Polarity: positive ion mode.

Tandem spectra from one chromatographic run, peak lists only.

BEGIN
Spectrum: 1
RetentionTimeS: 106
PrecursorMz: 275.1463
# mz, rel_int %
83.0837, 6
88.0747, 7
107.0479, 7
116.0339, 15
117.0897, 6
125.0991, 5
127.0736, 7
137.0733, 6
141.0658, 7
151.0838, 9
153.0888, 6
170.0714, 7
181.0202, 7
183.0659, 11
187.0519, 7
191.0640, 6
198.1058, 7
205.0516, 6
217.0375, 6
219.0427, 6
230.1427, 6
238.1510, 5
239.0754, 7
240.1004, 6
258.0776, 8
262.9733, 5
273.2108, 6
275.1484, 100
END

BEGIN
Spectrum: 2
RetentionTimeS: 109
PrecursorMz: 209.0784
# mz, rel_int %
84.0814, 5
93.0656, 7
95.0821, 6
109.0622, 7
114.0347, 8
118.0676, 6
120.0524, 6
121.1024, 6
149.0603, 6
152.0513, 9
154.0550, 7
159.0528, 9
162.0706, 6
163.0167, 8
165.0950, 4
166.0701, 14
177.0403, 8
179.0347, 12
179.0889, 7
186.0170, 8
193.0890, 7
207.0689, 6
209.0796, 100
END

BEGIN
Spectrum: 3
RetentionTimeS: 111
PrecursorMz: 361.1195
# mz, rel_int %
85.0180, 6
131.0653, 4
133.0858, 3
138.0323, 4
154.9412, 4
157.0507, 5
167.0765, 6
169.0469, 4
181.0510, 100
182.0529, 15
197.0857, 17
198.1050, 4
199.0647, 5
225.0423, 4
231.0760, 4
252.0595, 4
253.9930, 4
261.0923, 9
280.0781, 4
289.1837, 4
302.1133, 4
325.1003, 5
334.1462, 4
343.1029, 18
344.0162, 4
345.0996, 4
358.1433, 4
359.1786, 6
END

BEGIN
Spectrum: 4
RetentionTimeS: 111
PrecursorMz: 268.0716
# mz, rel_int %
79.0547, 40
125.0594, 46
151.1121, 38
157.0987, 42
170.0539, 48
177.0902, 40
179.1201, 42
180.0762, 70
182.0565, 58
184.9990, 40
193.0879, 72
200.0380, 48
203.0236, 64
203.0626, 40
209.0767, 52
209.1248, 68
217.0787, 56
230.0985, 40
239.1610, 100
241.0409, 44
243.0646, 56
247.0140, 42
249.0751, 74
249.1154, 70
251.1019, 40
251.1259, 46
252.1305, 40
268.0747, 38
END

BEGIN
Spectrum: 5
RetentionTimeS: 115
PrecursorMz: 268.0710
# mz, rel_int %
95.0494, 33
99.0417, 30
123.0750, 34
125.0588, 36
127.0736, 37
133.0837, 31
137.0982, 39
138.0557, 31
143.0766, 47
147.0711, 29
150.9686, 36
157.1045, 29
168.9592, 36
175.1117, 29
181.0659, 31
191.0402, 53
195.0714, 31
198.9754, 31
207.1389, 33
209.0780, 31
209.1102, 100
214.1172, 36
234.9886, 31
239.0792, 51
246.7745, 36
251.0294, 36
251.1319, 47
262.0954, 30
END

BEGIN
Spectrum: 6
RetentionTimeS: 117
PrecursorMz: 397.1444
# mz, rel_int %
97.0245, 8
132.0823, 8
154.9399, 6
164.0603, 8
167.0702, 21
177.0102, 10
183.0536, 8
185.0514, 7
191.1186, 10
197.1076, 6
198.0851, 7
209.0789, 49
213.1098, 6
225.0525, 6
230.1363, 8
233.0824, 6
234.0996, 16
251.1229, 12
261.0760, 8
267.1125, 9
280.0237, 6
285.0708, 10
309.9704, 8
374.7404, 6
379.1630, 6
395.0892, 6
395.1415, 6
397.1479, 100
END

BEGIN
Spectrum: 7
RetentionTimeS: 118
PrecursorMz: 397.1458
# mz, rel_int %
112.9940, 6
127.0748, 7
129.0999, 6
161.0649, 5
168.0746, 6
183.1068, 6
184.0559, 9
188.1124, 5
199.0921, 6
201.0413, 5
209.0767, 14
210.0821, 5
211.0909, 6
213.1094, 6
234.0752, 8
235.0954, 17
239.0906, 7
257.2587, 6
259.0562, 11
265.1040, 5
306.1105, 6
332.1395, 6
339.1511, 7
365.1156, 6
377.1315, 8
377.1742, 6
395.1706, 7
397.1487, 100
END

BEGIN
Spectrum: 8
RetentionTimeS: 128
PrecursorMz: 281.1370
# mz, rel_int %
87.0408, 3
99.0797, 3
119.0854, 3
125.0968, 3
128.0610, 3
137.0595, 3
150.0564, 4
151.0764, 4
170.1217, 3
171.1535, 4
179.1027, 3
201.1290, 4
204.0683, 4
205.1225, 3
224.0461, 3
228.1089, 4
229.0745, 3
233.0588, 4
234.0585, 3
240.1155, 3
259.1665, 4
262.1810, 4
263.1244, 4
264.1367, 3
265.1394, 7
266.1395, 3
279.1187, 11
281.1350, 100
END

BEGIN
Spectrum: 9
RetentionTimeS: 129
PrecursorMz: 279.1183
# mz, rel_int %
114.0643, 8
121.0698, 5
123.0481, 6
130.0771, 5
141.1129, 8
146.8574, 5
149.0223, 6
152.0788, 7
155.0673, 6
161.1266, 6
163.1169, 6
167.0963, 6
167.1193, 5
177.0128, 7
193.1181, 7
203.1109, 6
204.1368, 5
207.1364, 6
213.1323, 7
214.1248, 5
217.1194, 8
225.1458, 7
235.1368, 6
259.0721, 8
261.1655, 6
263.0865, 7
267.0876, 5
279.1195, 100
END

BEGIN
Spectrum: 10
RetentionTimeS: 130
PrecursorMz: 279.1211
# mz, rel_int %
99.0446, 5
109.0632, 4
139.0381, 7
144.0599, 7
149.0825, 5
150.0918, 6
159.0421, 5
165.1447, 7
169.0608, 8
172.1196, 5
173.0954, 5
174.0757, 7
179.0678, 7
185.0852, 5
188.9815, 5
189.0507, 6
207.1411, 10
211.0715, 4
223.1071, 9
232.0681, 6
234.0813, 6
235.0948, 5
243.0504, 6
243.1300, 7
259.0838, 5
260.1484, 6
262.0406, 11
279.1191, 100
END

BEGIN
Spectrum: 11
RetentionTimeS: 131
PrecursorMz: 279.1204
# mz, rel_int %
90.0532, 4
121.0659, 5
123.0697, 5
123.0829, 4
135.0784, 10
148.0909, 4
161.1131, 4
173.1335, 4
175.1133, 7
183.1372, 5
185.1023, 6
207.1462, 5
216.1006, 4
219.0197, 4
223.0976, 4
224.1009, 7
225.1504, 4
228.1787, 7
229.0755, 7
243.1276, 8
243.1616, 8
245.0712, 5
245.1161, 6
255.1139, 5
261.1099, 7
264.1115, 4
264.1310, 4
279.1210, 100
END

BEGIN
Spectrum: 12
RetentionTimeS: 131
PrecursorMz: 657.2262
# mz, rel_int %
81.0676, 5
85.0265, 4
123.0789, 3
156.0110, 16
157.0131, 3
161.0909, 3
191.1197, 3
203.1154, 4
207.1384, 7
207.1672, 3
255.1442, 3
262.1485, 3
269.1382, 6
271.0315, 100
272.0331, 10
273.0282, 7
353.1621, 2
353.1994, 3
385.1844, 4
385.2209, 6
409.1879, 4
413.2563, 3
413.9586, 3
414.9955, 3
530.8287, 3
587.1169, 3
630.3885, 3
648.6739, 4
END
